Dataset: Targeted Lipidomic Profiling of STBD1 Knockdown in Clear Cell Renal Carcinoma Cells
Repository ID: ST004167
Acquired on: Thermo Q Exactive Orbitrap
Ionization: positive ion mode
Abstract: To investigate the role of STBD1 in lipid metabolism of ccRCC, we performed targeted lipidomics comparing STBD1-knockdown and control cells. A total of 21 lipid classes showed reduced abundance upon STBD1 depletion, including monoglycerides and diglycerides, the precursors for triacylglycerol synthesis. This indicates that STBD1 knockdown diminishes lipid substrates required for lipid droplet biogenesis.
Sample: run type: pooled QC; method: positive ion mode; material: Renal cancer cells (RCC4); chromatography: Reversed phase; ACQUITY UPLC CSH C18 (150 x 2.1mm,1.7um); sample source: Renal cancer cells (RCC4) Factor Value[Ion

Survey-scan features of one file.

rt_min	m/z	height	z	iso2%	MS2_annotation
16.49	978.849	2.8e6	1	30	C63H112NO6+
16.49	957.788	2.0e6	1	23
16.52	931.773	1.4e6	1	-
16.55	831.901	7.6e6	1	19
16.55	926.817	5.2e6	1	-	TG 56:5, C59H104O6 [M+NH4]+
16.60	850.786	9.2e7	1	19
16.60	876.802	9.0e7	1	19	TG 52:2, C55H102O6 [M+NH4]+
16.60	824.770	4.0e7	1	17
16.60	902.817	3.2e7	1	23	TG 54:3, C57H104O6 [M+NH4]+
16.60	1646.449	1.0e7	1	-
16.60	577.519	8.3e6	1	-
16.60	855.741	8.1e6	1	17
16.60	881.757	7.7e6	1	23
16.60	551.504	7.0e6	1	8	C35H67O4+
16.60	603.535	3.5e6	1	-
16.60	829.726	3.0e6	1	14
16.60	907.773	2.6e6	1	20	C57H104NaO6+
16.60	1654.444	1.5e6	-	-
16.60	934.879	1.4e6	1	32
16.60	960.896	1.3e6	1	18
16.60	918.849	1.1e6	1	-
16.60	1714.510	9.2e5	1	-
16.65	369.352	1.9e6	1	-
16.65	744.666	1.2e6	-	-	CE 24:5, C51H82O2 [M+NH4]+
16.65	910.823	9.0e5	1	21	C59H104O5 [M+NH4]+
16.68	928.833	4.0e6	1	-	TG 56:4, C59H106O6 [M+NH4]+
16.68	933.788	1.0e6	1	20
16.71	1720.469	7.2e6	1	-
16.73	864.802	1.0e7	1	19	TG 51:1, C54H102O6 [M+NH4]+
16.73	890.818	9.4e6	1	21	TG 53:2, C56H104O6 [M+NH4]+
16.73	838.786	3.7e6	1	18	TG 49:0, C52H100O6 [M+NH4]+
16.73	954.849	3.6e6	1	-	TG 58:5, C61H108O6 [M+NH4]+
16.73	980.864	3.2e6	1	-	TG 60:6, C63H110O6 [M+NH4]+
16.73	869.757	2.7e6	1	19	C54H102O6 [M+Na]+
16.73	916.833	2.6e6	1	-	TG 55:3, C58H106O6 [M+NH4]+
16.73	895.773	2.2e6	1	17	C56H104O6 [M+Na]+
16.73	808.776	1.5e6	1	19	TG O-48:1, C51H98O5 [M+NH4]+
16.73	509.493	1.2e6	-	-
16.73	843.742	1.0e6	1	-
16.73	813.731	9.6e5	1	-
16.73	1006.880	9.4e5	1	-	TG 62:7, C65H112O6 [M+NH4]+
16.76	834.791	1.4e6	1	19	C53H100O5 [M+NH4]+
16.76	537.525	1.1e6	1	-
16.81	369.352	7.3e7	1	4
16.81	1795.487	1.1e7	1	-
16.81	1794.487	5.6e6	-	-
16.84	935.804	1.9e6	1	15
16.87	878.818	1.2e8	1	19	TG 52:1, C55H104O6 [M+NH4]+
16.87	904.833	6.4e7	1	20	TG 54:2, C57H106O6 [M+NH4]+
16.87	852.802	6.4e7	1	18
16.87	930.849	1.2e7	1	24
16.87	883.773	1.1e7	1	22
16.87	579.535	7.8e6	1	9	C37H71O4+
16.87	909.788	7.4e6	1	19
16.87	605.551	5.1e6	1	8	C39H73O4+
16.87	577.519	4.3e6	1	-	C37H69O4+
16.87	551.504	4.2e6	1	6
16.87	817.922	2.9e6	1	15
16.87	962.911	1.9e6	1	21
16.87	948.895	1.8e6	1	14
16.87	920.861	1.6e6	1	-
16.87	603.535	1.4e6	1	-	C39H71O4+
16.87	922.878	1.1e6	1	-
16.87	988.927	9.9e5	1	29
16.87	938.854	9.0e5	1	38
16.89	857.757	6.0e6	1	22
16.89	956.864	1.9e6	1	24	TG 58:4, C61H110O6 [M+NH4]+
16.89	912.838	1.4e6	1	-
16.89	936.894	1.2e6	1	-
16.95	982.880	1.4e6	1	-	TG 60:5, C63H112O6 [M+NH4]+
16.95	772.697	1.2e6	-	-
16.97	892.833	7.6e6	1	22	TG 53:1, C56H106O6 [M+NH4]+
16.97	862.823	6.4e6	1	21	C55H108NO5+
16.97	918.849	5.1e6	1	-	TG 55:2, C58H108O6 [M+NH4]+
16.97	589.556	2.5e6	1	-
16.97	867.778	2.4e6	1	19
16.97	897.789	1.5e6	1	19
16.97	944.864	1.2e6	1	-	TG 57:3, C60H110O6 [M+NH4]+
16.97	1008.896	1.0e6	1	-	TG 62:6, C65H114O6 [M+NH4]+
17.00	836.807	1.2e7	1	19
17.00	537.525	1.1e7	1	8
17.00	563.540	9.6e6	1	-
17.00	810.792	5.7e6	1	16	TG O-48:0, C51H100O5 [M+NH4]+
17.00	841.762	4.8e6	1	20
17.00	866.818	4.0e6	1	20
17.00	815.747	3.2e6	1	-
17.00	819.781	1.6e6	1	-	C53H102O5 [M+H]+
17.00	565.554	1.2e6	-	-
17.08	958.880	5.5e6	1	27	TG 58:3, C61H112O6 [M+NH4]+
17.08	937.820	2.7e6	1	19
17.08	963.836	9.3e5	1	21	C61H112O6 [M+Na]+
17.10	880.833	4.4e7	1	19	TG 52:0, C55H106O6 [M+NH4]+
17.10	906.849	4.1e7	1	22	TG 54:1, C57H108O6 [M+NH4]+
17.10	932.865	1.7e7	1	25	TG 56:2, C59H110O6 [M+NH4]+
17.10	885.788	6.0e6	1	20
17.10	911.804	5.4e6	1	20
17.10	579.535	4.2e6	1	8	C37H71O4+
17.10	605.551	2.1e6	1	-	C39H73O4+
17.10	607.566	2.1e6	1	-
17.10	984.896	1.5e6	1	31	TG 60:4, C63H114O6 [M+NH4]+
17.10	940.869	1.5e6	1	25
17.10	990.942	1.0e6	1	23
17.10	850.823	9.7e5	1	-	C54H104O5 [M+NH4]+
17.10	964.925	9.7e5	1	-
17.13	369.352	4.8e6	1	4	C27H45+
17.18	946.880	2.0e6	1	-	TG 57:2, C60H112O6 [M+NH4]+
17.18	972.896	9.1e5	1	-	TG 59:3, C62H114O6 [M+NH4]+
17.21	869.794	4.4e6	1	19
17.21	890.854	2.3e6	1	27
17.21	920.864	2.2e6	1	-	TG 55:1, C58H110O6 [M+NH4]+
17.21	847.812	1.4e6	1	-	C55H107O5+
17.21	894.848	1.3e6	1	23	TG 53:0, C56H108O6 [M+NH4]+
17.21	563.540	9.8e5	1	-
17.24	565.556	1.5e7	1	9
17.24	864.839	1.2e7	1	20
17.24	838.823	1.0e7	1	17
17.24	591.572	8.3e6	1	10
17.24	843.778	3.8e6	1	18
17.24	537.525	2.7e6	1	-
17.24	821.796	1.7e6	-	-	C53H105O5+
17.24	577.519	1.2e6	1	-	C37H69O4+
17.24	551.504	1.0e6	1	-
17.29	960.896	1.3e7	1	25	TG 58:2, C61H114O6 [M+NH4]+
17.29	986.912	5.6e6	1	27	TG 60:3, C63H116O6 [M+NH4]+
17.29	965.851	2.0e6	1	25
17.29	939.836	1.8e6	1	22
17.29	1012.927	1.1e6	1	29
17.32	934.881	1.1e7	1	23
17.32	908.865	1.0e7	1	22	TG 54:0, C57H110O6 [M+NH4]+
17.32	913.820	1.8e6	1	-
17.37	974.912	1.9e6	1	26	TG 59:2, C62H116O6 [M+NH4]+
17.40	948.896	1.4e6	1	23	TG 57:1, C60H114O6 [M+NH4]+
17.40	369.352	9.3e5	1	-
17.43	866.855	4.2e6	1	19
17.43	593.587	3.4e6	1	-
17.43	892.870	3.3e6	1	23
17.43	565.556	2.1e6	1	8
17.43	871.810	1.5e6	1	-
17.43	619.603	1.3e6	1	-
17.43	897.825	9.8e5	1	-
17.48	962.912	1.2e7	1	24	TG 58:1, C61H116O6 [M+NH4]+
17.48	988.928	1.1e7	1	27	TG 60:2, C63H118O6 [M+NH4]+
17.48	1014.943	3.1e6	1	32	TG 62:3, C65H120O6 [M+NH4]+
17.48	993.883	1.4e6	1	28
17.50	936.897	5.6e6	1	22
17.50	967.867	1.6e6	1	23
17.59	976.928	1.2e6	1	25	TG 59:1, C62H118O6 [M+NH4]+
17.61	369.352	2.3e6	1	-
17.61	920.902	1.2e6	1	22
17.61	889.944	1.1e6	1	-
17.64	1016.959	3.9e6	1	28	TG 62:2, C65H122O6 [M+NH4]+
17.67	990.944	7.1e6	1	25	TG 60:1, C63H120O6 [M+NH4]+
17.69	964.928	4.7e6	1	24	TG 58:0, C61H118O6 [M+NH4]+
17.83	1018.975	1.7e6	1	29	TG 62:1, C65H124O6 [M+NH4]+
17.85	992.959	2.2e6	1	24
17.85	369.352	1.8e6	1	4
18.08	369.352	1.4e6	1	-
20.37	453.229	2.3e6	1	1
20.37	439.213	1.3e6	1	1
20.37	352.108	1.0e6	1	-
20.53	789.804	2.1e7	1	16
20.53	395.405	1.2e7	2	-
20.53	811.785	2.4e6	1	15
20.53	863.877	2.1e6	1	14
20.53	432.442	1.9e6	-	-
20.53	537.522	1.0e6	1	-
20.53	226.951	9.9e5	1	-
20.53	803.783	9.6e5	1	-
